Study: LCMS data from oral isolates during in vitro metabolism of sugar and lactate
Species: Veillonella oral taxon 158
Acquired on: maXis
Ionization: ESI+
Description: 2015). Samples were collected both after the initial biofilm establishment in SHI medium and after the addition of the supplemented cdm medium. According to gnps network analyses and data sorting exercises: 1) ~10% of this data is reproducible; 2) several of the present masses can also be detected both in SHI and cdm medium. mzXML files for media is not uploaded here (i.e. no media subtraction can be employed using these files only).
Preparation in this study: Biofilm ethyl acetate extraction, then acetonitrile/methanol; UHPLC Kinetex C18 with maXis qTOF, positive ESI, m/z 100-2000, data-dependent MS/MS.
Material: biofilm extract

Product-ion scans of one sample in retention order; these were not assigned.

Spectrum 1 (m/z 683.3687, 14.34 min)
118.050 12
135.102 10
150.127 58
156.151 12
158.963 11
169.084 9
172.112 11
197.991 10
233.191 9
235.149 10
269.160 11
273.181 10
274.073 12
288.194 10
293.304 14
357.189 10
410.847 10
413.162 9
420.884 10
445.267 9
540.420 9
566.573 10
575.466 9
615.542 9
617.510 13
639.490 10
641.414 10
643.588 17
680.308 10
680.570 11
680.611 9
681.407 9
681.507 16
681.613 21
681.697 9
683.366 100

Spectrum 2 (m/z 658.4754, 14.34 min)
105.068 18
135.000 31
137.113 30
150.127 83
151.129 31
172.108 31
173.078 76
175.085 20
177.045 16
200.200 100
200.962 19
201.206 32
217.115 16
235.088 15
255.055 14
284.295 49
301.137 18
322.251 17
325.212 14
328.306 14
343.286 15
356.400 19
452.202 16
472.105 22
475.123 15
505.432 19
589.486 15
597.491 18
615.485 18
615.537 15
619.468 15
655.161 15
655.537 22
656.314 17
656.598 24
658.469 88

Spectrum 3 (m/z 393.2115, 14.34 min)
129.988 9
133.099 9
142.119 10
158.968 9
172.117 6
176.114 4
196.133 8
199.152 5
212.200 7
227.069 6
227.954 9
256.962 8
284.291 9
294.222 7
294.323 8
312.322 7
325.094 6
352.309 7
353.131 6
365.314 6
367.814 5
379.063 6
390.359 5
391.106 4
391.192 6
391.222 8
391.333 10
393.210 100

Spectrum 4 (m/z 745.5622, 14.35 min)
136.115 9
150.129 44
150.156 12
151.133 22
152.134 10
172.112 13
173.075 19
184.078 9
184.124 8
200.945 9
212.232 9
217.107 19
261.123 8
262.173 10
282.114 9
286.052 9
307.229 9
331.201 9
333.257 9
352.903 11
364.003 10
406.954 16
425.272 9
430.265 11
459.314 8
474.943 15
499.375 10
577.310 9
593.450 9
607.323 9
627.598 9
674.620 10
679.623 8
702.645 9
743.622 13
745.561 100

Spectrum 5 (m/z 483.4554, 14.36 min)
139.973 11
143.121 16
147.116 12
156.140 21
175.062 13
199.180 91
200.177 21
201.174 10
212.232 13
217.192 34
218.196 11
246.246 12
256.264 11
270.972 10
281.259 14
304.201 14
310.311 12
312.335 9
357.159 12
439.407 11
441.140 10
443.328 15
445.344 26
446.049 11
461.334 10
480.325 11
480.373 10
480.449 19
480.495 10
480.550 62
481.246 12
481.348 11
481.450 22
481.551 100
481.814 12
483.461 73

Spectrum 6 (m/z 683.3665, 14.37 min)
128.148 13
136.108 13
150.128 52
151.130 26
156.141 16
157.147 15
158.961 21
165.127 11
166.010 12
175.025 13
193.102 11
217.107 11
226.949 12
279.240 13
357.204 12
399.256 10
406.956 14
445.301 12
456.270 11
468.349 11
477.907 12
480.857 11
519.286 11
547.317 12
564.396 13
577.301 10
615.509 15
643.497 11
661.708 10
680.455 18
680.517 20
680.606 14
681.494 11
681.552 18
683.360 100

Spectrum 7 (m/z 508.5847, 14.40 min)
109.095 3
129.992 3
141.159 3
163.077 3
171.061 3
199.181 11
200.185 7
225.141 3
234.122 4
242.282 3
256.262 6
256.304 4
256.923 3
270.311 4
282.274 5
284.300 3
312.996 3
324.899 3
349.367 3
371.164 3
401.485 4
405.844 3
424.258 3
466.374 3
467.358 3
467.401 3
469.348 3
471.360 4
474.445 3
475.464 3
490.538 3
492.471 4
505.435 20
506.437 13
506.475 13
508.581 100

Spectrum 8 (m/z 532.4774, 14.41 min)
116.060 22
134.999 18
136.110 19
150.134 20
154.160 17
158.962 15
175.059 16
196.116 19
226.949 65
228.233 15
236.041 17
266.274 15
270.981 26
283.277 19
284.290 33
328.889 17
328.936 17
335.181 16
339.813 19
364.302 16
396.980 15
418.958 17
426.984 18
447.027 17
465.385 33
466.399 16
470.958 15
493.347 19
494.192 15
512.525 16
529.405 19
529.476 17
530.426 23
530.464 41
530.512 16
532.473 100

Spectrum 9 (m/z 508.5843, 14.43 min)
97.101 4
109.101 4
116.054 4
146.068 4
168.001 4
189.145 5
199.182 9
212.112 9
214.074 5
226.251 4
254.248 7
256.298 7
270.316 8
272.258 4
273.266 4
380.346 4
381.321 5
381.702 4
394.901 4
408.338 4
454.498 4
462.420 4
464.515 5
467.333 7
468.164 4
469.342 7
471.359 8
490.444 5
494.379 4
505.429 7
506.327 5
506.451 9
506.467 6
506.522 5
506.566 5
508.580 100

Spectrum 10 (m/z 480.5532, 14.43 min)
109.097 4
129.988 7
150.124 5
172.125 7
216.922 5
218.914 3
226.951 4
249.259 6
252.278 5
255.284 9
256.305 3
266.190 3
275.257 3
275.997 4
276.950 7
285.140 7
302.243 5
364.884 4
368.241 4
399.988 3
408.137 5
411.279 3
437.357 7
439.140 4
447.470 4
465.391 3
475.096 4
475.483 3
477.428 4
477.480 9
478.336 5
478.431 11
480.547 100

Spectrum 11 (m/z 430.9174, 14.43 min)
90.974 9
158.963 23
161.017 6
162.047 9
226.951 100
227.080 9
227.957 17
228.956 8
231.093 12
244.201 8
246.183 8
294.944 8
300.229 7
332.146 13
362.917 11
385.334 5
412.410 4
428.334 7
429.346 16
429.415 6

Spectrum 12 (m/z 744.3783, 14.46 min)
116.052 17
121.103 13
130.163 16
134.093 14
135.000 26
150.128 100
151.132 27
158.961 15
161.050 13
200.949 40
212.109 15
253.167 14
264.203 15
284.301 20
329.200 14
351.364 15
352.173 16
383.134 19
384.146 81
385.145 26
386.147 35
491.375 14
536.298 19
601.422 16
610.898 16
674.663 15
707.578 14
728.536 14
740.546 25
741.557 18
741.647 17
742.509 16
742.558 19
742.593 22
742.699 27
744.372 94

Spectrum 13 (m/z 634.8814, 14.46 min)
132.088 15
137.119 15
147.909 14
150.128 100
158.962 53
172.109 18
173.110 15
204.092 16
226.948 30
227.957 14
240.236 18
243.070 16
261.120 14
264.271 15
282.278 17
283.241 16
287.970 15
292.960 16
294.940 22
311.162 14
311.296 19
338.337 15
346.242 14
362.927 54
363.938 15
430.914 21
495.439 22
496.434 16
567.444 14
569.458 24
592.485 17
593.459 15
609.438 14
631.606 29
632.472 14
632.572 46

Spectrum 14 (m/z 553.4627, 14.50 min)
129.988 5
136.119 6
148.934 6
150.123 10
158.963 5
172.114 6
216.928 5
218.920 7
226.880 5
245.185 4
254.246 8
264.268 5
265.265 4
296.329 6
298.349 9
312.300 6
329.226 5
340.354 6
347.130 5
378.822 4
482.272 4
508.556 6
509.467 5
511.367 5
513.406 4
514.168 5
516.503 8
534.524 8
534.554 5
550.545 7
550.579 10
550.626 66
550.709 7
551.533 7
551.630 31
553.457 100
